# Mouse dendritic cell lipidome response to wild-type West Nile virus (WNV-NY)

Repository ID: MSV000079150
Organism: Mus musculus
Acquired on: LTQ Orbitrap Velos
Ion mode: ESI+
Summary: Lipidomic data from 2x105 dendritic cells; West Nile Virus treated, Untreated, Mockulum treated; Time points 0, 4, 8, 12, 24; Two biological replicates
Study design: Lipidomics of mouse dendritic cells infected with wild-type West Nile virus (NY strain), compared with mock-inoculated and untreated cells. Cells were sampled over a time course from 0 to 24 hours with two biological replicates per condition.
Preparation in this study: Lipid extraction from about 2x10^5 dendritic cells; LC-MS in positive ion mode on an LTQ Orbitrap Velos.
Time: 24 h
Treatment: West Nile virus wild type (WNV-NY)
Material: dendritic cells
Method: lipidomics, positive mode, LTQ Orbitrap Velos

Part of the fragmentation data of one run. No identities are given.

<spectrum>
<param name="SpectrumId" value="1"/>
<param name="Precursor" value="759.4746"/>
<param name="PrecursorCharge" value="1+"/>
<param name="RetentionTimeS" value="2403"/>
<mzs>184.1254 219.1332 281.1090 468.3062 476.2479 524.2805 617.6813 618.5610 629.6875 630.4805 640.4283 686.3765 701.8524 742.5901</mzs>
<intensities>42 34 21 63 19 100 22 77 44 74 19 22 27 46</intensities>
</spectrum>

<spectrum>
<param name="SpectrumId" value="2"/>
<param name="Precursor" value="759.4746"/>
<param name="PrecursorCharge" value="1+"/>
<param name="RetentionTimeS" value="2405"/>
<mzs>184.1064 219.0779 281.0184 430.0589 468.3095 476.2984 523.7836 524.3850 617.9651 629.6820 630.3288 686.4304 703.4739 741.8114</mzs>
<intensities>39 25 21 15 24 15 21 100 37 30 68 30 17 14</intensities>
</spectrum>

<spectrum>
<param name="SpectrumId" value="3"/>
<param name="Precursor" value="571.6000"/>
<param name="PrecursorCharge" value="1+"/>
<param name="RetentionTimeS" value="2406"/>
<mzs>284.3253 285.3085 286.3093 287.2998 288.3237 292.2250 319.2485 365.2959 438.3990 508.5579 515.2852 536.5242 553.4796 554.5244</mzs>
<intensities>15 71 100 57 20 5 3 8 3 5 12 6 16 13</intensities>
</spectrum>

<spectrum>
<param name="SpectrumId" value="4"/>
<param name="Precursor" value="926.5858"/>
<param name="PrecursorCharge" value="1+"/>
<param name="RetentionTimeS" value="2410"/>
<mzs>198.1542 441.3274 540.2709 599.3622 642.7217 643.6453 703.0309 739.8538 745.6670 761.8037 872.6409 888.2961 890.2706 908.5627</mzs>
<intensities>18 12 13 17 41 100 20 12 11 12 12 13 17 22</intensities>
</spectrum>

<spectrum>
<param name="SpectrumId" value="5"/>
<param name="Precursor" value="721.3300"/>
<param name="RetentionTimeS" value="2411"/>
<mzs>369.1409 471.2636 515.1036 592.4274 609.2610 633.4523 665.2955 689.3329 703.3809</mzs>
<intensities>12 3 30 3 16 5 100 7 2</intensities>
</spectrum>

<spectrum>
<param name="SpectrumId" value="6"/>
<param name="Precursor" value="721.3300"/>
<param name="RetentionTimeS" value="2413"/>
<mzs>369.1819 471.2787 515.2617 592.3181 609.3010 633.3049 665.2393 689.2942</mzs>
<intensities>12 3 25 4 17 5 100 5</intensities>
</spectrum>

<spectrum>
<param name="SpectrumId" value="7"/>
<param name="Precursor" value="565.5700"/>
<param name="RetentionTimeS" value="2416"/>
<mzs>247.2530 265.3197 271.2190 279.1950 282.3054 283.1338 284.3052 327.3598 335.1472 377.1268 453.1546 509.2452 510.2979 547.6775</mzs>
<intensities>3 4 9 3 100 3 63 3 12 2 10 91 4 2</intensities>
</spectrum>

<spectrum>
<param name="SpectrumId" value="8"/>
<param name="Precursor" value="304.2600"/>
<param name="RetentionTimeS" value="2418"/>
<mzs>148.1416 162.8252 166.9185 171.1330 180.1368 244.9691 274.1486 284.2979 304.2631</mzs>
<intensities>1 1 1 3 2 1 1 1 100</intensities>
</spectrum>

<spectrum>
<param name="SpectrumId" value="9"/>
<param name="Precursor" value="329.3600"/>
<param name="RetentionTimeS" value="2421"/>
<mzs>98.9851 174.9933 176.9906 195.0377 204.9875 252.9996 268.2655 296.8453 305.1927 309.8228 310.9948 329.3609</mzs>
<intensities>100 28 16 27 3 4 18 3 3 3 4 18</intensities>
</spectrum>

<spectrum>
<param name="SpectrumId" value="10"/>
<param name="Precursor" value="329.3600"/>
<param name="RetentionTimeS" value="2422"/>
<mzs>135.1461 175.0027 177.2025 188.9001 245.1300 250.9979 252.2171 253.0071 254.0237 255.0844 257.3186 301.3084 311.2874 320.1624</mzs>
<intensities>3 12 9 4 3 51 4 100 7 3 3 3 25 3</intensities>
</spectrum>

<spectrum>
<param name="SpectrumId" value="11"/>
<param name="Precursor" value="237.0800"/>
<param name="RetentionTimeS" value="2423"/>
<mzs>116.9689 134.9796 152.9903 195.0376</mzs>
<intensities>71 12 4 100</intensities>
</spectrum>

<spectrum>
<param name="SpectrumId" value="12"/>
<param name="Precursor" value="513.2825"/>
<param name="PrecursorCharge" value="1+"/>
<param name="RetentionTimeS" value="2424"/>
<mzs>109.0325 131.0533 143.0533 159.0219 161.0640 215.0848 259.0934 289.1042 307.1147 339.1563 357.1670 395.2199 457.1925 513.2836</mzs>
<intensities>42 29 18 20 100 33 18 27 90 21 27 16 23 71</intensities>
</spectrum>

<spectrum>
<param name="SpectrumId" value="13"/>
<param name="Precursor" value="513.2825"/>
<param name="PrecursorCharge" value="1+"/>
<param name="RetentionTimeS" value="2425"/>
<mzs>142.9247 161.0643 215.0955 259.1406 277.0963 289.0669 307.0553 308.0110 339.1603 357.1211 395.3550 413.2454 457.1575 495.3330</mzs>
<intensities>9 3 4 5 3 23 100 3 3 7 3 6 16 5</intensities>
</spectrum>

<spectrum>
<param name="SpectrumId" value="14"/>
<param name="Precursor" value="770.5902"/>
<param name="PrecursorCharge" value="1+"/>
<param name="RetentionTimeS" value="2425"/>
<mzs>133.9659 184.0747 208.2398 260.2823 275.0983 284.2963 311.2983 319.1125 375.1746 431.2370 487.2978 552.3456 695.7940 764.4186</mzs>
<intensities>4 41 4 4 4 7 7 9 100 51 8 4 4 4</intensities>
</spectrum>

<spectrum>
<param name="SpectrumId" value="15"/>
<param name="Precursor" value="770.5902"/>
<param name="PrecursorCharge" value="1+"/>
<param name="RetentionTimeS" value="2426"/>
<mzs>375.2709 431.2565 487.3181 488.2918 552.5422 629.3691 752.6825 753.6063</mzs>
<intensities>8 24 100 3 2 12 2 2</intensities>
</spectrum>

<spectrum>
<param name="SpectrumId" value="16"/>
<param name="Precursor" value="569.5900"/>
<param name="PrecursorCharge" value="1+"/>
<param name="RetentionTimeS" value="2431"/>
<mzs>284.3307 285.3138 286.3039</mzs>
<intensities>54 100 56</intensities>
</spectrum>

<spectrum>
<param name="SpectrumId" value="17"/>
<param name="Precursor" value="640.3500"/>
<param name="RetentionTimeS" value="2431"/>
<mzs>112.9809 114.1101 162.9989 196.2134 387.1964 388.2009 433.1578 434.1576 520.8483 527.1856 528.1964 583.2541 584.2557 635.0630</mzs>
<intensities>6 5 5 5 11 11 17 20 7 7 15 28 100 5</intensities>
</spectrum>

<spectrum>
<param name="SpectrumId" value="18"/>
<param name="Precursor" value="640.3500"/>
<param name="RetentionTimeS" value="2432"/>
<mzs>357.2443 388.1934 433.2257 434.1968 451.3731 527.2880 577.8404 583.3318 584.3187 585.2689 605.7094 622.5353 623.5010 631.2317</mzs>
<intensities>4 5 7 23 4 4 3 33 100 3 3 19 47 5</intensities>
</spectrum>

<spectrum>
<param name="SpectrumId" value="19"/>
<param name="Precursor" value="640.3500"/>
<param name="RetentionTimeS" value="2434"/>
<mzs>331.2224 387.2953 388.2574 433.3076 434.2238 509.4655 577.5781 582.5199 583.4485 584.3937 605.5851 621.6639 622.6216 623.5275</mzs>
<intensities>4 5 8 17 16 3 5 7 23 100 7 5 17 52</intensities>
</spectrum>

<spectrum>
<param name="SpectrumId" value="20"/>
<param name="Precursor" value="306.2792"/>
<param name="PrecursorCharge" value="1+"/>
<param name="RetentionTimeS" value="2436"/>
<mzs>85.0816 135.1074 166.1732 178.0750 208.2545 269.0969 289.2288 289.9350</mzs>
<intensities>46 40 47 74 39 33 100 89</intensities>
</spectrum>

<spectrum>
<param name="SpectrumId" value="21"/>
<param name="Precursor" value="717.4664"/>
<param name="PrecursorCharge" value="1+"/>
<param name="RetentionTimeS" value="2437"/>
<mzs>191.1232 410.2393 532.3085 588.3541 644.3621 661.4614 699.6812 700.4681</mzs>
<intensities>9 5 6 4 28 6 17 100</intensities>
</spectrum>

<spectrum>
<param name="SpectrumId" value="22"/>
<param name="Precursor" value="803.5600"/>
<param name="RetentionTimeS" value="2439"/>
<mzs>203.0889 219.1759 220.1385 221.1597 407.4039 502.2159 531.9770 561.3757 589.9474 729.7015 730.5216 784.6033 786.3073 787.8523</mzs>
<intensities>7 100 94 26 6 8 7 7 6 9 20 9 82 8</intensities>
</spectrum>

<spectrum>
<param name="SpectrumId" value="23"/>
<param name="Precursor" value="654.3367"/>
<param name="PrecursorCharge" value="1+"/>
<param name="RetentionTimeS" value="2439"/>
<mzs>99.0271 117.0922 133.0865 311.2964 329.0995 330.1025 345.7477 409.0666 410.0680 448.1771 541.1597 542.1649 597.2224 598.2269</mzs>
<intensities>3 5 3 40 10 7 2 8 9 3 12 37 14 100</intensities>
</spectrum>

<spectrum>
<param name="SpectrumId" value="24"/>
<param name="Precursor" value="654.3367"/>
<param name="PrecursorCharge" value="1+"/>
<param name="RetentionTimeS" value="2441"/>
<mzs>311.3350 542.2127 597.2425 598.2861 599.2956 636.3433 637.3520</mzs>
<intensities>4 6 11 60 9 4 100</intensities>
</spectrum>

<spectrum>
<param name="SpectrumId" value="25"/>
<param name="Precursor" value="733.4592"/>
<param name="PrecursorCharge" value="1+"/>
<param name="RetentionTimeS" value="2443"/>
<mzs>184.0242 185.0028 433.3200 477.3106 589.3976 660.2825 661.5699 675.5229 677.4716 698.5867 715.7554 716.5548 724.6615 733.4563</mzs>
<intensities>100 19 11 10 13 16 13 10 39 17 35 55 27 91</intensities>
</spectrum>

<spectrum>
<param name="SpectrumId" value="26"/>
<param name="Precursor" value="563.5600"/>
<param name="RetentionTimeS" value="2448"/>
<mzs>263.3051 282.3448 327.3813 341.2840 391.2904 473.7053 489.9037 491.6594 503.5013 507.3311 534.2685 545.4452 546.6415 554.8714</mzs>
<intensities>9 100 6 5 7 6 6 12 11 15 6 32 28 14</intensities>
</spectrum>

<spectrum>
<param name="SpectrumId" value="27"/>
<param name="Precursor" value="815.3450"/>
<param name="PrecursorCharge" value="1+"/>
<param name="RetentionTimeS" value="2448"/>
<mzs>116.9686 117.0554 184.0747 195.0376 311.2966 312.3002</mzs>
<intensities>7 7 14 14 100 27</intensities>
</spectrum>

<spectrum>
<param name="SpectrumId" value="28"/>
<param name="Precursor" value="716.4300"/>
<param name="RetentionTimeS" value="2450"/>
<mzs>191.0272 207.0873 285.2361 410.1640 497.7922 508.3314 548.1519 575.4604 604.2903 659.4382 660.3021 681.5657 698.4253 699.4413</mzs>
<intensities>6 39 8 100 6 18 45 13 23 9 50 8 10 14</intensities>
</spectrum>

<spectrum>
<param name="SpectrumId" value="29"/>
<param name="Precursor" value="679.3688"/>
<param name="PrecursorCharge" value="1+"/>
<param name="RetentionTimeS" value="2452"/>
<mzs>183.9865 287.0115 327.3053 343.1809 472.9633 505.2623 537.7978 551.5992 593.3567 608.5837 619.5249 621.4910 623.5088 661.7020</mzs>
<intensities>53 58 100 73 74 40 81 70 52 45 57 39 59 80</intensities>
</spectrum>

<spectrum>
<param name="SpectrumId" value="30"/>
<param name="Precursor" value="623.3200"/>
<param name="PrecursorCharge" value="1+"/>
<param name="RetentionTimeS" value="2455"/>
<mzs>147.1180 148.1215 189.1654 190.1687 239.0477 244.9991 295.1124 296.1152 377.0947 378.0967 433.1572 434.1604 435.1629 623.3221</mzs>
<intensities>3 1 1 1 1 2 1 1 2 2 10 19 10 100</intensities>
</spectrum>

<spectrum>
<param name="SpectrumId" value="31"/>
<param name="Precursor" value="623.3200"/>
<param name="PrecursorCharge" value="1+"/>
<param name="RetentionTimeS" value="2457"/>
<mzs>272.2231 336.2032 337.2487 377.1313 378.1940 417.2042 433.1880 434.1947 435.1890 510.2597 511.2372 565.7338 566.4379 567.3326</mzs>
<intensities>8 11 9 9 9 45 47 73 23 26 34 7 39 100</intensities>
</spectrum>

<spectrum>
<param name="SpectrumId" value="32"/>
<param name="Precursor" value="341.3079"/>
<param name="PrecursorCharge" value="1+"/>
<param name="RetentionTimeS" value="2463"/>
<mzs>83.1178 95.0796 97.0823 109.0905 111.0743 123.0625 137.1415 151.0841 165.1841 179.1958 249.2819 267.2490 285.2391 323.3123</mzs>
<intensities>16 26 27 22 19 20 14 7 6 4 13 45 100 44</intensities>
</spectrum>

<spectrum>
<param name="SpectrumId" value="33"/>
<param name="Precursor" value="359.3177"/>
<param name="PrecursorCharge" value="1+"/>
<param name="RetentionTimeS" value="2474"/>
<mzs>123.1521 137.1654 163.1383 189.1401 203.2351 209.1194 217.2630 221.2000 223.1420 235.1423 249.1418 313.2898 341.3189</mzs>
<intensities>2 3 5 2 4 6 2 3 5 26 24 100 40</intensities>
</spectrum>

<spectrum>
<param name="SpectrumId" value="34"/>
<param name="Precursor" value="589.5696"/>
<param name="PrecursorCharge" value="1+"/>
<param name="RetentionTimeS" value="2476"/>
<mzs>306.2715 310.3573 311.2495 323.1866 413.1234 433.3658 507.6932 531.5476 533.3127 543.6917 546.5982 571.5029 572.4574 577.1241</mzs>
<intensities>100 43 29 17 14 18 21 23 18 14 15 67 45 14</intensities>
</spectrum>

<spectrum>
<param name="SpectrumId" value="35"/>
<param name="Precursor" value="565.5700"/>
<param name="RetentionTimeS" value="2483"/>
<mzs>215.1627 241.2230 271.1780 279.1328 282.2670 284.2946 310.3315 335.1734 377.1245 453.1408 509.2329 510.2073 547.6494</mzs>
<intensities>3 4 9 5 26 16 3 17 2 6 100 5 2</intensities>
</spectrum>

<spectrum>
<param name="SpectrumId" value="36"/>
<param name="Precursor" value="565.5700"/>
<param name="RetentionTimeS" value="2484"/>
<mzs>215.1342 241.1685 271.1471 279.0456 281.2256 282.2480 284.2667 309.3745 310.3592 335.1342 453.1187 509.1866 510.3004 547.5096</mzs>
<intensities>3 4 10 5 2 20 16 2 3 13 7 100 5 4</intensities>
</spectrum>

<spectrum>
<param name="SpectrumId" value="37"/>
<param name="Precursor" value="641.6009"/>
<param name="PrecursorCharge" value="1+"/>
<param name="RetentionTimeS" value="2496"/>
<mzs>191.1358 321.2243 388.3451 434.1799 452.3050 514.4926 532.3804 578.4973 583.2189 585.2933 586.3978 623.3932 624.3873 625.4908</mzs>
<intensities>18 15 17 15 36 15 13 15 12 75 91 39 100 22</intensities>
</spectrum>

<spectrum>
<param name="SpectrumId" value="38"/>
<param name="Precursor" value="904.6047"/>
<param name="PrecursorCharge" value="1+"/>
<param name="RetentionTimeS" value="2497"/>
<mzs>569.5062 594.3491 621.3723 632.6890 662.6301 667.6491 711.0756 751.8590 762.5280 820.3446 835.7024 869.8549 886.5940 887.7676</mzs>
<intensities>8 21 38 11 9 12 10 15 12 8 8 10 17 100</intensities>
</spectrum>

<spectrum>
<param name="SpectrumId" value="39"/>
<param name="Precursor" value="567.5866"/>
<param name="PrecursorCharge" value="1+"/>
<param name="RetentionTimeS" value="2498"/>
<mzs>284.2432 285.0579 361.1993 405.3400 495.3932 509.3979 510.2921 511.1506 512.1209 549.4857 550.5316</mzs>
<intensities>100 3 2 6 10 7 3 15 2 9 3</intensities>
</spectrum>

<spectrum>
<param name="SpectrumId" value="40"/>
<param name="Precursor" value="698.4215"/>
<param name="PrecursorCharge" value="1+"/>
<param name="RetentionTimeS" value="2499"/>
<mzs>191.1619 311.2853 315.3855 325.2472 452.2475 506.4073 508.3102 548.3384 586.3871 642.3834 653.3600 656.3609 680.6531 681.6430</mzs>
<intensities>7 14 3 3 22 4 35 2 9 100 37 2 5 35</intensities>
</spectrum>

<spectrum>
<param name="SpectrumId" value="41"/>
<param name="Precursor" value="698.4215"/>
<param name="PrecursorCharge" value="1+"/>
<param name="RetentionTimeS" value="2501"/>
<mzs>191.1402 311.2200 315.3646 452.1786 506.5283 508.2490 586.3605 642.3779 653.3037 680.3586 681.5436</mzs>
<intensities>5 11 4 19 2 33 8 100 34 3 32</intensities>
</spectrum>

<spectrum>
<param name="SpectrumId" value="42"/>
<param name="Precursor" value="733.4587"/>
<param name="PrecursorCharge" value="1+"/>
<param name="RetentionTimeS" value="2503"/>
<mzs>125.1185 127.8979 184.0745 185.0770 187.9788 191.1445 226.1293 274.0328 310.3084 447.3401 462.8638 698.4283</mzs>
<intensities>4 5 100 12 5 20 5 5 8 5 5 13</intensities>
</spectrum>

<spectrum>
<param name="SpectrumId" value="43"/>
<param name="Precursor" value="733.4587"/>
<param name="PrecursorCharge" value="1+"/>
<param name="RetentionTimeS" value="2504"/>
<mzs>184.1361 309.3450 398.2297 591.0784 604.3228 660.4873 673.5372 675.6487 698.5710 715.5876 716.4705 717.3395 721.8770 725.0121</mzs>
<intensities>13 5 7 6 66 49 8 6 39 6 100 5 6 9</intensities>
</spectrum>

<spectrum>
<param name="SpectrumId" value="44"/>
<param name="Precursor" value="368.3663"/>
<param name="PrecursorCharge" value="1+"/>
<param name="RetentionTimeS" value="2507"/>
<mzs>241.1804 254.2971 284.2340 297.2393 311.2828 313.2137 324.3954 326.8639 330.3424 332.3864 333.4016 348.3906 350.3697 351.3210</mzs>
<intensities>6 7 14 67 13 7 14 24 6 16 10 6 65 100</intensities>
</spectrum>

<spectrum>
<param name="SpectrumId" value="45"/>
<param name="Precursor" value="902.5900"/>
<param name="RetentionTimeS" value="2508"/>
<mzs>235.1644 403.4684 487.3546 546.8623 549.6312 603.7664 662.1024 755.3936 802.3254 844.4879 873.4160 884.2239 884.9338 885.8533</mzs>
<intensities>18 13 13 18 12 23 32 17 17 30 18 17 12 100</intensities>
</spectrum>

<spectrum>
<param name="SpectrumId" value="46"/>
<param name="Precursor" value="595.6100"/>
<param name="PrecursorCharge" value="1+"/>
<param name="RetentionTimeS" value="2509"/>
<mzs>165.0324 166.0364 187.0540 241.0643 243.1168 253.0988 297.1273 298.1310 353.1902 354.1930 483.1759 521.3458 529.9136 539.2365</mzs>
<intensities>98 5 7 23 10 7 47 8 100 12 5 3 3 20</intensities>
</spectrum>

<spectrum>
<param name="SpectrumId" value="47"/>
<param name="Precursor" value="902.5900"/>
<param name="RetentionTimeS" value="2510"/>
<mzs>257.2319 287.2964 603.5652 637.1491 644.3644 690.4197 696.5920 760.3488 788.8025 828.3518 857.5066 859.0217 884.3241 885.4768</mzs>
<intensities>12 15 100 9 12 10 9 10 20 10 27 22 19 29</intensities>
</spectrum>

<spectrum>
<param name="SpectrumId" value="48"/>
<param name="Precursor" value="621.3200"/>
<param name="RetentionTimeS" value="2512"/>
<mzs>159.0823 193.0432 213.1652 215.1447 223.0537 243.1761 271.2078 279.1167 335.1798 433.1576 453.1271 509.1892 565.2527 621.3151</mzs>
<intensities>1 1 2 5 4 2 11 9 12 8 6 26 8 100</intensities>
</spectrum>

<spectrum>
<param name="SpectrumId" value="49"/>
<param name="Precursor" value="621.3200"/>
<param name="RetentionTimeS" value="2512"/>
<mzs>215.1414 241.1680 271.1766 279.1479 311.3719 335.1716 377.0827 433.1806 453.1178 509.1850 565.2396 566.3378</mzs>
<intensities>4 7 16 5 2 17 2 20 5 42 100 2</intensities>
</spectrum>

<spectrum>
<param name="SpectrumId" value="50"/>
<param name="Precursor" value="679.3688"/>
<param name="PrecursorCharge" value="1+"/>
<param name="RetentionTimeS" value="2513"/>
<mzs>305.2527 369.3140 370.1974 422.1664 489.3917 523.3001 533.8461 583.5988 620.1456 641.3644 661.6639 662.4730 670.4874 671.1204</mzs>
<intensities>24 24 26 36 21 27 30 22 48 28 51 100 59 30</intensities>
</spectrum>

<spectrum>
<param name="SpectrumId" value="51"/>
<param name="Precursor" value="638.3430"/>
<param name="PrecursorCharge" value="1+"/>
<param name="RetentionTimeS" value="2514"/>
<mzs>147.1179 148.1209 239.0500 296.1151 337.0260 338.0294 393.0894 394.0931 469.1185 470.1248 525.1829 526.1871 581.2482 582.2502</mzs>
<intensities>7 3 4 3 31 16 33 29 6 12 17 49 14 100</intensities>
</spectrum>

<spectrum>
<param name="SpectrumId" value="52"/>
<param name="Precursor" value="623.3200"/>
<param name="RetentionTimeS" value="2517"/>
<mzs>271.1620 272.1797 336.1853 337.1429 378.1010 417.1687 433.1684 434.1626 435.1650 510.2195 511.2025 566.2831 567.2286 623.3222</mzs>
<intensities>6 6 10 8 6 39 37 56 18 27 32 36 88 100</intensities>
</spectrum>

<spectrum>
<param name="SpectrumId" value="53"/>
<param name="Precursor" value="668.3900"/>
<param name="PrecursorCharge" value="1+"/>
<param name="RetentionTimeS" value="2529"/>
<mzs>165.0324 223.0535 224.0571 279.1166 280.1200 354.1945 434.1609 435.1637 454.1287 455.1334 510.1927 511.1951 622.3183 623.3224</mzs>
<intensities>10 17 13 13 14 9 21 18 15 15 26 38 13 100</intensities>
</spectrum>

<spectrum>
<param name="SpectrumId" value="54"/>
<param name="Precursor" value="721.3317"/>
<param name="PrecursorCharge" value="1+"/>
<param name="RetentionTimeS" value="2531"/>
<mzs>369.1463 471.3015 515.1581 609.2198 633.3464 665.2803 666.0293 689.3661</mzs>
<intensities>17 2 19 11 3 100 3 4</intensities>
</spectrum>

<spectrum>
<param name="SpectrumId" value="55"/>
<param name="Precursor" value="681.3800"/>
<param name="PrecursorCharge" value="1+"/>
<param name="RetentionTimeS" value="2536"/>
<mzs>254.0907 310.3546 311.2106 549.4868 581.9433 607.6179 621.4359 622.3337 623.0136 625.3619 628.2951 636.5664 646.2496 663.8304</mzs>
<intensities>5 8 6 6 5 7 20 100 6 8 6 29 7 5</intensities>
</spectrum>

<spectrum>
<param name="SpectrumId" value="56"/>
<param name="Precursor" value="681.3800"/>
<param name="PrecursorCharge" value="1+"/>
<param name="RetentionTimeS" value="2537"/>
<mzs>195.0017 364.3357 367.6680 397.1709 399.1323 616.2155 621.4352 622.3333 623.0427 625.4738 635.3864 636.2814 663.5076 664.4830</mzs>
<intensities>7 5 7 7 6 6 21 100 8 5 7 41 15 6</intensities>
</spectrum>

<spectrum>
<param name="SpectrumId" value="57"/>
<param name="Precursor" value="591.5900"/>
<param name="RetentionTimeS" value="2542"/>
<mzs>265.2282 282.2449 310.2320 311.0833 573.8034 574.5535</mzs>
<intensities>4 78 100 3 4 3</intensities>
</spectrum>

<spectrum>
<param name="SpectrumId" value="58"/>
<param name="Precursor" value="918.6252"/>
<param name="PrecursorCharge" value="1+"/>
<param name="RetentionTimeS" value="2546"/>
<mzs>217.1844 298.2991 572.2103 609.4196 621.4060 637.3665 655.4091 656.5228 813.2090 832.7979 868.0361 888.5576 900.1277 901.8746</mzs>
<intensities>4 6 5 6 100 28 10 3 4 3 4 3 4 11</intensities>
</spectrum>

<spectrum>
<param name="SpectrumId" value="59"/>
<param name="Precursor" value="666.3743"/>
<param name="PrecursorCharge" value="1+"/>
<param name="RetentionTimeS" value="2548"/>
<mzs>215.1447 223.0535 271.2078 279.1168 335.1797 433.1577 453.1261 509.1893 565.2523 621.3153</mzs>
<intensities>3 4 7 9 11 5 7 40 17 100</intensities>
</spectrum>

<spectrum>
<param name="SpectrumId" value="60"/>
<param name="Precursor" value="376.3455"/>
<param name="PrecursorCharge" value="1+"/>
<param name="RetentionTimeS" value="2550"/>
<mzs>91.0552 95.9082 145.8496 147.0217 163.0170 175.0158 223.0524 226.9877 244.9987 263.0512 264.0511 319.1116 320.1149 321.0314</mzs>
<intensities>20 6 6 12 11 6 10 11 26 8 16 12 33 100</intensities>
</spectrum>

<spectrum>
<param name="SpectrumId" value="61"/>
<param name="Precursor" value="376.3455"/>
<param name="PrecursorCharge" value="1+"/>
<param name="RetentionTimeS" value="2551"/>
<mzs>151.0702 155.1195 178.1851 191.0783 199.7959 215.2675 223.1042 274.3203 319.3185 320.1944 321.0363 348.4297 358.2587 359.3911</mzs>
<intensities>3 4 3 3 3 3 5 3 11 47 100 3 14 57</intensities>
</spectrum>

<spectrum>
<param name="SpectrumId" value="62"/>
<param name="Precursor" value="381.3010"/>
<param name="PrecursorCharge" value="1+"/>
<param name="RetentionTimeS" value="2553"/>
<mzs>97.0963 283.2521 291.2634 307.2959 309.3596 320.3348 321.2160 324.3318 325.2929 327.4043 345.3487 363.2859 364.2499 381.3029</mzs>
<intensities>2 4 1 2 8 2 2 2 2 3 3 27 1 100</intensities>
</spectrum>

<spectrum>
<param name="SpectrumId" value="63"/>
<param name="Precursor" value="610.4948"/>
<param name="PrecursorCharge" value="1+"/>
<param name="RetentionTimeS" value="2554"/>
<mzs>311.2576 355.0638 592.8749 593.4960</mzs>
<intensities>29 3 10 100</intensities>
</spectrum>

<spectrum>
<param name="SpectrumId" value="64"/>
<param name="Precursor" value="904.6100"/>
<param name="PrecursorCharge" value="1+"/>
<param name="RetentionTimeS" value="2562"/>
<mzs>311.3233 579.7816 600.9291 604.6443 605.6984 619.4795 621.4384 658.4290 738.5190 771.7054 842.6532 845.0071 886.8127 887.8380</mzs>
<intensities>58 24 59 100 70 28 28 31 24 40 35 35 64 84</intensities>
</spectrum>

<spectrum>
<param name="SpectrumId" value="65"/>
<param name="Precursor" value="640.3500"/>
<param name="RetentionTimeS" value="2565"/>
<mzs>133.0873 311.2989 379.9907 387.1970 388.1999 394.0844 433.1544 434.1580 509.7084 527.1878 538.0782 583.2538 584.2557 602.3045</mzs>
<intensities>13 21 6 7 13 5 12 15 6 11 7 27 100 6</intensities>
</spectrum>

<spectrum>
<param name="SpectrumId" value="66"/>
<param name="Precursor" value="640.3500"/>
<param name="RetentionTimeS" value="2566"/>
<mzs>339.3189 374.8714 388.2914 433.0824 434.2420 505.4648 529.8734 566.3862 583.3695 584.2904 594.6286 604.9183 622.5682 623.4646</mzs>
<intensities>14 4 5 22 11 9 5 6 36 99 8 5 27 100</intensities>
</spectrum>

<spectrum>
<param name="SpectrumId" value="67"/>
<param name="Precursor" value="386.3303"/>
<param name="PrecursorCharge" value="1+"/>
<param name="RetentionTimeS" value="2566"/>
<mzs>95.0864 188.7765 192.0171 209.8665 233.0378 293.0769 297.2786 309.1157 311.0852 326.1846 327.1869</mzs>
<intensities>6 4 4 4 9 10 7 5 100 26 7</intensities>
</spectrum>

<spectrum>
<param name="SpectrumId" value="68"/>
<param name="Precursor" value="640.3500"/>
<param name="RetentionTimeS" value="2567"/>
<mzs>311.3419 339.3325 352.7217 388.0938 433.2347 434.1810 582.3448 583.3856 584.3541 587.6045 594.5302 605.2996 622.4772 623.3764</mzs>
<intensities>11 8 4 7 13 19 7 25 100 5 6 5 18 92</intensities>
</spectrum>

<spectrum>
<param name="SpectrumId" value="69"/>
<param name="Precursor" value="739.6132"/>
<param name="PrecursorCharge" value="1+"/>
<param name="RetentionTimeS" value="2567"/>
<mzs>180.8174 213.1264 219.1760 301.0984 407.0794 429.7468 532.2826 533.2848 548.2758 549.2750 555.8958 624.8110 677.0369 683.3627</mzs>
<intensities>17 46 29 22 21 20 40 100 39 65 27 21 18 30</intensities>
</spectrum>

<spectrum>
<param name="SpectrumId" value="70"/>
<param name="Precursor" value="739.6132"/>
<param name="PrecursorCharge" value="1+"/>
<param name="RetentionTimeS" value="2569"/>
<mzs>521.4153 522.4374 532.3372 533.3858 534.3856 548.4392 549.4102 665.7682 671.3721 680.1669 683.3970 684.5016 721.6572 730.7788</mzs>
<intensities>12 17 23 49 14 18 52 15 24 13 100 35 21 14</intensities>
</spectrum>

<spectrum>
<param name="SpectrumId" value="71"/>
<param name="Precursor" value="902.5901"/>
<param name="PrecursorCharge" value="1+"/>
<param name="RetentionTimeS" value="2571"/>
<mzs>355.3525 588.3571 603.6675 618.1752 636.2081 782.5697 817.4550 820.8608 828.6927 849.8949 884.6604 885.7506 886.4381 895.2330</mzs>
<intensities>11 14 100 20 14 12 18 11 14 14 67 37 29 11</intensities>
</spectrum>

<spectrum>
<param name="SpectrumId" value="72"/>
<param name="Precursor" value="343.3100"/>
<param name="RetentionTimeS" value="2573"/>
<mzs>96.1002 97.1053 109.0885 110.0796 111.0949 123.0770 124.1396 138.1593 250.2784 268.2657 269.2498 285.2501 286.2713 287.2800</mzs>
<intensities>15 28 25 14 18 17 13 13 15 45 19 19 100 48</intensities>
</spectrum>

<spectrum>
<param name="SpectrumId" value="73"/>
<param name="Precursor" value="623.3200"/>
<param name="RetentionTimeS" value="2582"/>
<mzs>272.2175 336.1878 337.1765 377.1475 378.1449 417.1850 433.2116 434.1926 435.1707 454.1789 510.2772 511.2357 566.3416 567.3156</mzs>
<intensities>9 10 8 8 7 28 39 68 18 8 27 33 37 100</intensities>
</spectrum>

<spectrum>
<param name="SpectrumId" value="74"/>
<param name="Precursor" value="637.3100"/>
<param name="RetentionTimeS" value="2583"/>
<mzs>393.0894 525.1843 581.2478 637.3105</mzs>
<intensities>6 18 100 39</intensities>
</spectrum>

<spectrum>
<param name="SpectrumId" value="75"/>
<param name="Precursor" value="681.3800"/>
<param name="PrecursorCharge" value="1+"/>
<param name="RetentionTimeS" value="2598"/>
<mzs>195.0452 323.1789 397.3071 475.2725 487.4419 621.4640 622.4446 623.6002 625.1712 625.9891 639.4767 663.7114 664.5859 672.3397</mzs>
<intensities>19 100 37 9 12 29 90 21 14 8 8 47 10 13</intensities>
</spectrum>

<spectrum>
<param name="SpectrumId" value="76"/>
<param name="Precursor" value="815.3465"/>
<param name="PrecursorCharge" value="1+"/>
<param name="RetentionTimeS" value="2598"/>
<mzs>116.9689 135.1022 184.0746 195.0376</mzs>
<intensities>28 2 10 100</intensities>
</spectrum>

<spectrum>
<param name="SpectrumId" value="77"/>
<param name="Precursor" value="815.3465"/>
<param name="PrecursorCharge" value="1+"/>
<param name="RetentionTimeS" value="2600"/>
<mzs>194.9721 219.2134 457.3311 539.2633 596.7548 630.5479 636.8612 645.5471 741.4908 755.5814 772.3271 780.7463 798.0232</mzs>
<intensities>100 4 11 2 2 3 4 6 2 25 2 3 3</intensities>
</spectrum>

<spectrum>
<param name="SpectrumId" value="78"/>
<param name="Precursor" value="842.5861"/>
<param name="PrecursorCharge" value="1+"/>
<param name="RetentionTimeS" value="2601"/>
<mzs>576.1948 577.3671 587.5228 639.7601 657.6953 689.4852 709.5985 722.4829 787.5085 797.5082 799.6429 807.1703 824.7341 825.6027</mzs>
<intensities>55 95 62 80 80 87 62 56 65 72 58 100 77 81</intensities>
</spectrum>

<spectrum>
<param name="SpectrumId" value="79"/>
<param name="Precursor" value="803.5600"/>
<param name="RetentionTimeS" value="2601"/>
<mzs>128.8731 163.1128 169.8272 219.1758 220.1797 269.2074 280.0972 315.9227 468.3988 677.2919 803.5518</mzs>
<intensities>4 7 5 100 15 5 4 5 6 8 11</intensities>
</spectrum>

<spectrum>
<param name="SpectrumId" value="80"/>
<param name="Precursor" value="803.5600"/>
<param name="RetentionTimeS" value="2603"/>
<mzs>182.1993 203.1744 219.1556 220.1430 221.2724 413.3441 506.1273 515.2452 561.5155 562.2717 730.6118 758.8203 785.7064 786.5720</mzs>
<intensities>8 15 100 97 35 35 11 8 9 13 16 7 21 53</intensities>
</spectrum>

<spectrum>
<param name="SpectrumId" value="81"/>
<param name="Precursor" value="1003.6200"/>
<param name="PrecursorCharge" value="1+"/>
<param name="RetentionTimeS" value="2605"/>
<mzs>531.5266 650.4504 662.6838 719.5719 909.1537 917.9188 931.6382 936.7672 939.2593 944.4988 965.2327 968.7791 971.7852 1003.6261</mzs>
<intensities>11 13 8 10 21 13 15 9 10 7 19 11 10 100</intensities>
</spectrum>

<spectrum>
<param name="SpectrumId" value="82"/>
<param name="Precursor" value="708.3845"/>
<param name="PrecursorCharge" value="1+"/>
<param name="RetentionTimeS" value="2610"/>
<mzs>184.1104 291.2209 504.2871 529.5309 607.5126 621.3397 622.7339 663.5746 664.9557 667.2845 690.6652 691.4897</mzs>
<intensities>4 4 2 4 6 100 2 38 2 29 10 8</intensities>
</spectrum>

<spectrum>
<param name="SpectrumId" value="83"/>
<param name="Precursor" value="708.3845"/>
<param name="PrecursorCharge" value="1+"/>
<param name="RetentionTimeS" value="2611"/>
<mzs>427.3645 607.5095 613.4220 621.3552 633.4754 645.6979 663.5448 667.3461 668.2938 671.1412 672.2633 690.6440 691.5984</mzs>
<intensities>2 4 2 100 2 2 24 19 4 2 3 9 6</intensities>
</spectrum>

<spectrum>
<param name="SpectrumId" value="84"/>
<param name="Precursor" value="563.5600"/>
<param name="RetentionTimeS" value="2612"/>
<mzs>107.9431 114.0852 127.1343 301.7916 310.1553 330.3399 370.6678 374.3506 375.8297 427.0515 540.5956</mzs>
<intensities>89 78 90 92 99 91 98 74 80 78 100</intensities>
</spectrum>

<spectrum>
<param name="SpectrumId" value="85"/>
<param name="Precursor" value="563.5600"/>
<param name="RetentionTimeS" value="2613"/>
<mzs>282.2433 283.2386 299.2562 307.3175 311.3218 313.3412 475.3072 491.4739 505.2508 527.2291 541.0203 545.4596 546.7647</mzs>
<intensities>100 3 2 4 2 2 2 7 3 2 2 16 9</intensities>
</spectrum>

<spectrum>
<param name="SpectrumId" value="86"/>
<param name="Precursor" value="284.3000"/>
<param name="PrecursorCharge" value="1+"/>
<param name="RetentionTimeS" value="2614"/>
<mzs>102.1256 116.1221 130.0950 135.1163 150.1298 158.1754 167.1718 172.2178 179.0074 185.2281 214.1925 248.3115 266.2986 267.2859</mzs>
<intensities>8 11 6 5 5 5 8 4 3 3 6 19 30 100</intensities>
</spectrum>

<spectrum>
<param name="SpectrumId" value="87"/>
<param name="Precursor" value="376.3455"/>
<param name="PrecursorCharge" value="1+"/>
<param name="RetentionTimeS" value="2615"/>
<mzs>100.9962 173.9053 198.7712 217.8580 306.9583 310.2686 320.1139 321.0320 326.1910 335.1611</mzs>
<intensities>14 14 18 14 16 15 32 100 17 17</intensities>
</spectrum>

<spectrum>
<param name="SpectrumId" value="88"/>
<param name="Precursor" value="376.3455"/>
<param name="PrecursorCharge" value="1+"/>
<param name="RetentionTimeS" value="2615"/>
<mzs>164.0683 209.1963 214.9418 225.1165 226.2253 262.7559 293.3129 319.1787 320.2220 321.0817 338.3782 341.4105 346.6579 359.3355</mzs>
<intensities>2 2 2 2 5 2 3 4 28 54 2 4 5 100</intensities>
</spectrum>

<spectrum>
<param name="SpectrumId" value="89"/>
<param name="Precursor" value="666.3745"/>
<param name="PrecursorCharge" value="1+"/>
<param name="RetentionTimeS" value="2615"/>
<mzs>215.1448 223.0534 271.2078 279.1167 335.1798 433.1576 453.1263 509.1894 565.2525 621.3155</mzs>
<intensities>3 4 7 9 11 5 6 38 16 100</intensities>
</spectrum>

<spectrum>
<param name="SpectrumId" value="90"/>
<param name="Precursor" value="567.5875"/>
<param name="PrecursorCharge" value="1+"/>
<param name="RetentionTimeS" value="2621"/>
<mzs>283.3516 284.3262 312.3329 509.3904 511.3061 549.6588 550.5361</mzs>
<intensities>2 42 14 2 8 11 100</intensities>
</spectrum>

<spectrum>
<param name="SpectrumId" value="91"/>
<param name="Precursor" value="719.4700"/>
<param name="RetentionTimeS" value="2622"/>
<mzs>181.0224 184.0748 185.0802 191.1443 192.1481 193.1529 226.0387 266.9298 331.7984 381.0148 462.8960 501.2773 537.6819 557.8192</mzs>
<intensities>5 100 8 49 30 7 6 5 6 6 6 7 6 5</intensities>
</spectrum>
